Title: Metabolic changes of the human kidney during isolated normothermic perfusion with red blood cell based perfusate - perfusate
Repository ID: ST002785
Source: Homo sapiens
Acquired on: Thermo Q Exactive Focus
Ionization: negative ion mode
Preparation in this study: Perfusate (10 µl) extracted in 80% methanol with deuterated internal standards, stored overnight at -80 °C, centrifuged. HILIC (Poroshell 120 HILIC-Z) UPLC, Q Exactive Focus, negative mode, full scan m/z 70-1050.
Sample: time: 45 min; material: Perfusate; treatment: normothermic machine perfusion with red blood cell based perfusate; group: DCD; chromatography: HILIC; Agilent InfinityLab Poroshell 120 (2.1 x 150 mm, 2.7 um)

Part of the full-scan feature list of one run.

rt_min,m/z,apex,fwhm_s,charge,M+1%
2.01,343.285,2.6e5,2,-,-
2.01,313.192,2.4e5,2,-,-
2.01,511.474,2.3e5,2,1,36
2.01,539.505,1.8e5,2,-,-
2.01,341.223,1.7e5,2,-,-
2.01,349.205,1.6e5,2,-,-
2.01,124.991,1.5e5,7,-,-
2.01,446.189,1.1e5,6,-,-
2.01,289.194,1.1e5,2,-,-
2.01,215.033,1.0e5,7,-,-
2.01,315.189,9.3e4,2,-,-
2.01,341.269,8.8e4,4,-,-
2.01,224.077,8.2e4,6,-,-
2.01,570.351,8.2e4,2,-,-
2.01,537.489,8.0e4,1,-,-
2.01,329.270,7.7e4,3,-,-
2.01,257.154,7.4e4,2,-,-
2.01,137.024,6.9e4,3,-,-
2.01,565.520,5.8e4,1,-,-
2.01,339.208,5.6e4,2,-,-
2.01,378.312,5.4e4,1,-,-
2.01,270.798,5.2e4,16,-,-
2.01,266.804,4.8e4,15,-,-
2.01,343.220,4.6e4,2,-,-
2.01,285.134,4.6e4,1,-,-
2.01,341.205,4.0e4,2,-,-
2.01,338.068,3.9e4,8,-,-
2.01,270.089,3.9e4,6,-,-
2.01,197.022,3.7e4,5,-,-
2.01,278.995,2.5e5,2,-,-
2.01,225.008,1.9e5,2,-,-
2.01,239.202,1.8e5,2,-,-
2.01,301.238,1.7e5,2,-,-
2.01,349.353,1.5e5,2,-,-
2.01,327.254,1.4e5,3,-,-
2.01,399.348,1.3e5,2,-,-
2.01,280.992,1.3e5,2,-,-
2.01,510.612,1.2e5,1,-,-
2.01,166.023,1.1e5,10,-,-
2.01,179.057,1.0e5,2,-,-
2.01,219.058,9.6e4,6,-,-
2.01,542.319,9.1e4,2,-,-
2.01,315.041,7.8e4,6,-,-
2.01,329.923,7.7e4,11,-,-
2.01,250.112,7.2e4,3,-,-
2.01,323.189,7.1e4,2,-,-
2.01,186.077,7.0e4,16,-,-
2.01,289.342,6.5e4,2,-,-
2.01,337.205,6.3e4,2,-,-
2.01,136.028,6.0e4,6,-,-
2.01,437.325,4.1e4,2,-,-
2.01,159.066,3.6e4,3,-,-
2.02,290.348,2.8e5,2,-,-
2.02,225.186,2.4e5,2,-,-
2.02,213.186,1.9e5,3,-,-
2.02,229.058,1.7e5,3,-,-
2.02,313.386,1.5e5,2,-,-
2.02,292.345,1.1e5,2,-,-
2.02,187.097,1.1e5,3,-,-
2.02,192.990,9.3e4,6,-,-
2.02,336.374,9.2e4,2,-,-
2.02,326.048,8.5e4,8,-,-
2.02,173.082,7.6e4,3,-,-
2.02,398.487,7.4e4,2,-,-
2.02,238.343,7.3e4,2,-,-
2.02,152.002,7.2e4,3,-,-
2.02,251.352,6.9e4,2,-,-
2.02,312.330,6.6e4,1,-,-
2.02,214.047,5.7e4,3,-,-
2.02,313.239,5.7e4,3,-,-
2.02,425.364,5.3e4,7,-,-
2.02,263.023,5.1e4,3,-,-
2.02,397.332,5.1e4,2,-,-
2.02,338.961,4.9e4,2,-,-
2.02,157.976,4.5e4,5,-,-
2.02,88.004,4.5e4,6,-,-
2.02,165.056,3.8e4,8,-,-
2.03,382.011,2.7e5,5,-,-
2.03,272.063,1.8e5,8,-,-
2.03,243.992,1.5e5,2,-,-
2.03,200.002,1.2e5,13,-,-
2.03,108.902,1.0e5,10,-,-
2.03,210.842,8.7e4,18,-,-
2.03,154.881,8.1e4,6,-,-
2.03,143.072,7.8e4,5,-,-
2.03,384.007,7.2e4,5,-,-
2.03,217.854,7.0e4,14,-,-
2.03,248.080,6.8e4,2,-,-
2.03,176.884,5.8e4,9,-,-
2.03,197.155,5.7e4,3,-,-
2.03,300.377,5.7e4,2,-,-
2.03,166.860,4.1e4,3,-,-
2.03,295.228,3.9e4,4,-,-
2.03,167.071,3.7e4,1,-,-
2.03,183.103,3.6e4,2,-,-
2.03,152.884,2.2e5,9,-,-
2.03,150.887,2.2e5,9,-,-
2.03,116.004,2.0e5,104,-,-
2.03,96.922,1.7e5,7,-,-
2.03,143.062,1.4e5,3,-,-
2.03,145.051,1.1e5,3,-,-
2.03,97.965,9.3e4,9,-,-
2.03,439.970,8.2e4,5,-,-
2.03,110.899,7.8e4,9,-,-
2.03,233.918,5.0e4,11,-,-
2.03,231.921,4.8e4,10,-,-
2.04,297.243,2.1e5,3,1,20
2.04,121.944,1.9e5,15,-,-
2.04,185.155,1.5e5,3,-,-
2.04,437.973,7.3e4,10,-,-
2.04,243.009,7.2e4,5,-,-
2.04,208.845,6.3e4,18,-,-
2.04,228.963,6.3e4,5,-,-
2.04,205.035,5.5e4,5,-,-
2.04,137.072,4.8e4,39,-,-
2.04,212.839,4.7e4,8,-,-
2.04,226.966,4.6e4,1,-,-
2.04,208.790,3.8e4,5,-,-
2.04,235.120,5.8e4,26,-,-
2.04,140.873,4.6e4,7,-,-
2.04,217.144,4.6e4,3,-,-
2.04,201.983,3.7e4,25,-,-
2.05,241.012,2.0e5,6,-,-
2.05,299.259,9.9e4,3,-,-
2.05,155.108,8.7e4,5,-,-
2.05,269.212,6.9e4,4,-,-
2.05,167.836,5.6e4,2,-,-
2.05,180.842,5.6e4,5,-,-
2.05,178.844,5.1e4,4,-,-
2.05,153.092,4.4e4,3,-,-
2.05,249.113,4.0e4,2,-,-
2.05,150.002,3.9e4,5,-,-
2.05,356.170,3.2e4,4,-,-
2.05,311.223,1.5e5,3,-,-
2.05,155.866,6.0e4,6,-,-
2.05,126.905,4.1e4,9,-,-
2.05,231.160,3.4e4,5,-,-
2.06,193.108,2.1e5,4,-,-
2.06,271.228,1.1e5,4,-,-
2.06,153.868,9.3e4,9,-,-
2.06,223.098,8.4e4,4,-,-
2.06,183.139,6.5e4,4,-,-
2.06,333.131,4.4e4,5,-,-
2.06,449.364,4.2e4,5,-,-
2.06,178.815,3.9e4,6,-,-
2.06,147.056,3.3e4,10,-,-
2.06,287.223,2.8e5,2,1,15
2.06,329.152,1.2e5,4,1,20
2.06,433.087,8.4e4,6,-,-
2.06,167.108,6.6e4,7,-,-
2.06,257.176,4.8e4,3,-,-
2.06,447.348,4.7e4,2,-,-
2.06,237.061,4.4e4,3,-,-
2.06,432.152,4.2e4,13,-,-
2.06,359.064,3.9e4,4,-,-
2.06,445.333,3.9e4,7,-,-
2.06,173.009,3.8e4,8,-,-
2.06,140.009,3.7e4,9,-,-
2.06,139.113,3.5e4,17,-,-
2.06,309.205,3.5e4,2,-,-
2.07,219.175,1.1e5,105,-,-
2.07,189.113,7.6e4,5,-,-
2.07,435.085,7.0e4,6,-,-
2.07,277.202,6.8e4,2,-,-
2.07,243.197,4.6e4,5,-,-
2.08,248.973,1.9e5,27,-,-
2.08,138.876,1.1e5,8,-,-
2.08,159.076,7.9e4,5,-,-
2.08,146.025,4.6e4,2,-,-
2.08,139.017,4.5e4,5,-,-
2.08,150.075,4.4e4,15,-,-
2.08,577.483,4.4e4,4,-,-
2.08,186.121,4.3e4,19,-,-
2.08,241.181,4.0e4,4,-,-
2.08,227.129,3.8e4,24,-,-
2.08,187.051,3.7e4,12,-,-
2.08,125.097,3.7e4,5,-,-
2.08,134.853,3.5e4,4,-,-
2.08,199.134,3.4e4,8,-,-
2.08,113.097,1.5e5,30,-,-
2.08,169.834,9.4e4,33,-,-
2.08,127.001,5.4e4,14,-,-
2.08,171.832,5.4e4,16,-,-
2.08,173.072,5.4e4,10,-,-
2.08,130.096,5.1e4,10,-,-
2.08,575.468,3.7e4,8,-,-
2.09,329.233,5.0e4,29,-,-
2.09,192.078,3.8e4,39,-,-
2.09,135.045,3.7e4,13,-,-
2.09,595.494,1.3e5,7,1,41
2.09,230.801,3.8e4,11,-,-
2.09,74.033,3.7e4,127,-,-
2.09,234.803,3.6e4,19,-,-
2.10,143.152,1.9e5,5,-,-
2.10,259.028,8.0e4,21,-,-
2.10,136.878,8.0e4,8,-,-
2.10,268.801,7.6e4,16,-,-
2.10,173.118,5.4e4,37,-,-
2.10,229.145,3.3e4,6,-,-
2.10,285.207,3.2e4,3,-,-
